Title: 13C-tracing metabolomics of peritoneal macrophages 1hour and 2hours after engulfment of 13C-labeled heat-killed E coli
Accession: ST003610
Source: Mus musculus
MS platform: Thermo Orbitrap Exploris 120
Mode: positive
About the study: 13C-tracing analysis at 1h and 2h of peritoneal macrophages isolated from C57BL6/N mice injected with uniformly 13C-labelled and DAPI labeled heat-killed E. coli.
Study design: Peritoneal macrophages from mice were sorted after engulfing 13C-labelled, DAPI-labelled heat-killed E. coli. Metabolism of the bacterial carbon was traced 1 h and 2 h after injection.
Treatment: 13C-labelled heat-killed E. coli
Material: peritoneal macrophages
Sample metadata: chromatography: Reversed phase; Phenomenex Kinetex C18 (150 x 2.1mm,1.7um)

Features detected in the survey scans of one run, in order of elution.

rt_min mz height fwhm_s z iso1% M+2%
2.96 108.056 4.6e4 9 - - -
2.96 101.108 1.2e5 4 - - -
2.96 584.474 6.2e4 1 - - -
2.96 100.063 4.8e4 4 - - -
2.97 112.520 1.7e5 3 - - -
2.97 180.149 5.0e4 11 - - -
2.97 247.167 4.9e4 15 - - -
2.97 245.151 4.7e4 5 - - -
2.97 230.140 4.6e4 2 - - -
2.97 854.570 2.7e5 12 - - -
2.97 220.156 9.7e4 4 - - -
2.97 770.606 5.0e4 4 - - -
2.97 178.134 4.6e4 9 - - -
2.98 87.092 7.9e5 1 - - -
2.98 101.035 4.7e5 2 - - -
2.98 113.108 2.2e5 1 - - -
2.98 129.066 1.3e5 2 - - -
2.98 540.447 8.8e4 2 - - -
2.98 123.079 3.7e5 2 - - -
2.98 407.436 6.9e4 4 - - -
2.99 244.191 1.1e5 2 - - -
2.99 226.180 1.0e5 2 - - -
2.99 501.376 4.7e4 2 - - -
2.99 228.196 1.7e5 2 - - -
2.99 855.573 1.5e5 10 - - -
2.99 496.421 8.9e4 2 - - -
2.99 214.109 4.9e4 6 - - -
3.00 457.350 9.5e4 2 - - -
3.00 452.395 9.5e4 2 - - -
3.00 414.327 4.6e4 2 - - -
3.01 408.368 9.1e4 3 - - -
3.01 114.017 8.1e4 4 - - -
3.01 110.522 5.7e4 5 - - -
3.02 364.342 6.0e4 2 - - -
3.03 112.520 1.5e5 1 - - -
3.03 795.574 1.0e5 16 - - -
3.03 369.298 9.0e4 2 - - -
3.03 84.286 7.1e4 23 - - -
3.03 172.115 4.9e4 1 - - -
3.03 393.206 2.0e5 2 1 18 -
